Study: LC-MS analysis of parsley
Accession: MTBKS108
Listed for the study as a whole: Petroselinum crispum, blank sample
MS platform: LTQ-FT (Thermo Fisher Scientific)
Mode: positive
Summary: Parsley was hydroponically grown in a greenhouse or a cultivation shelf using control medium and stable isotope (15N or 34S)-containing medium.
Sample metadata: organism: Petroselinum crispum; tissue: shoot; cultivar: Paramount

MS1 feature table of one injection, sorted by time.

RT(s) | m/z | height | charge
2232 | 183.086 | 3.3e4 | -
2234 | 526.190 | 4.1e4 | -
2234 | 649.997 | 4.0e4 | -
2234 | 363.162 | 4.0e4 | -
2234 | 480.436 | 2.9e4 | -
2234 | 690.620 | 2.7e4 | -
2236 | 838.385 | 6.7e4 | 1
2238 | 859.214 | 7.9e4 | 1
2238 | 439.217 | 2.8e4 | -
2239 | 498.255 | 3.3e4 | -
2239 | 727.208 | 3.1e4 | 1
2244 | 536.197 | 3.0e4 | -
2248 | 406.164 | 6.1e4 | 1
2248 | 621.333 | 4.7e4 | 1
2248 | 581.595 | 4.0e4 | -
2248 | 526.204 | 3.8e4 | -
2248 | 650.012 | 3.5e4 | -
2248 | 1381.370 | 2.8e4 | 1
2248 | 480.452 | 2.7e4 | -
2250 | 659.289 | 5.9e4 | 1
2250 | 1189.325 | 5.0e4 | 1
2250 | 595.182 | 4.7e4 | 1
2250 | 452.213 | 3.9e4 | 1
2250 | 595.128 | 2.8e4 | 1
2252 | 550.213 | 9.0e4 | 1
2252 | 533.187 | 7.3e4 | 1
2256 | 433.170 | 9.3e4 | -
2256 | 355.102 | 4.9e4 | 1
2258 | 757.198 | 4.7e4 | 1
2258 | 445.264 | 3.1e4 | 1
2258 | 483.220 | 3.0e4 | 1
2258 | 518.263 | 2.8e4 | -
2261 | 444.186 | 4.9e4 | 1
2261 | 283.154 | 2.9e4 | -
2263 | 697.161 | 9.9e4 | 1
2265 | 542.180 | 1.3e5 | 1
2265 | 503.249 | 4.9e4 | 1
2265 | 439.217 | 4.1e4 | 1
2265 | 371.206 | 3.6e4 | 1
2265 | 659.820 | 3.0e4 | 2
2267 | 548.328 | 1.3e5 | 1
2267 | 327.201 | 4.6e4 | -
2267 | 525.252 | 3.4e4 | -
2267 | 942.455 | 3.0e4 | 1
2269 | 341.217 | 9.3e4 | 1
2269 | 370.207 | 5.6e4 | 1
2269 | 501.160 | 3.1e4 | -
2269 | 372.259 | 2.8e4 | -
2269 | 445.207 | 2.7e4 | 1
2271 | 343.175 | 4.7e4 | 1
2271 | 581.618 | 3.2e4 | -
2273 | 526.228 | 2.9e4 | -
2273 | 485.223 | 2.9e4 | -
2275 | 389.217 | 9.9e4 | 1
2275 | 585.255 | 3.1e4 | -
2275 | 454.228 | 3.0e4 | 1
2277 | 882.397 | 6.0e4 | 1
2277 | 527.252 | 5.6e4 | -
2277 | 650.039 | 3.1e4 | -
2279 | 801.224 | 1.1e5 | 1
2279 | 608.331 | 5.8e4 | 1
2279 | 545.263 | 4.2e4 | 1
2279 | 580.286 | 4.0e4 | 1
2280 | 940.439 | 1.1e5 | 1
2280 | 521.260 | 4.4e4 | 1
2280 | 526.213 | 3.9e4 | -
2280 | 581.603 | 3.7e4 | -
2280 | 650.024 | 3.3e4 | -
2282 | 416.285 | 9.6e4 | 1
2282 | 581.611 | 3.5e4 | -
2282 | 393.210 | 3.3e4 | -
2282 | 526.222 | 3.2e4 | -
2282 | 613.920 | 2.6e4 | -
2284 | 265.092 | 1.2e5 | 1
2284 | 667.245 | 8.7e4 | 1
2284 | 295.102 | 6.6e4 | 1
2284 | 552.229 | 5.9e4 | 1
2284 | 420.179 | 5.7e4 | 1
2284 | 427.145 | 4.2e4 | -
2284 | 799.288 | 4.1e4 | 1
2284 | 374.144 | 3.0e4 | 1
2284 | 613.902 | 2.7e4 | -
2284 | 1224.494 | 2.7e4 | 1
2284 | 736.684 | 2.6e4 | -
2286 | 535.202 | 1.2e5 | 1
2286 | 462.197 | 6.8e4 | 1
2286 | 441.116 | 6.4e4 | 1
2286 | 673.271 | 6.1e4 | 1
2286 | 805.313 | 5.3e4 | 1
2286 | 403.160 | 5.2e4 | 1
2286 | 581.592 | 4.0e4 | -
2286 | 843.269 | 3.6e4 | 1
2286 | 559.187 | 3.3e4 | -
2286 | 776.298 | 3.1e4 | 1
2286 | 565.213 | 3.1e4 | -
2286 | 448.218 | 2.9e4 | -
2286 | 1381.233 | 2.9e4 | -
2286 | 631.196 | 2.8e4 | -
2286 | 954.383 | 2.7e4 | -
2288 | 526.196 | 5.5e4 | -
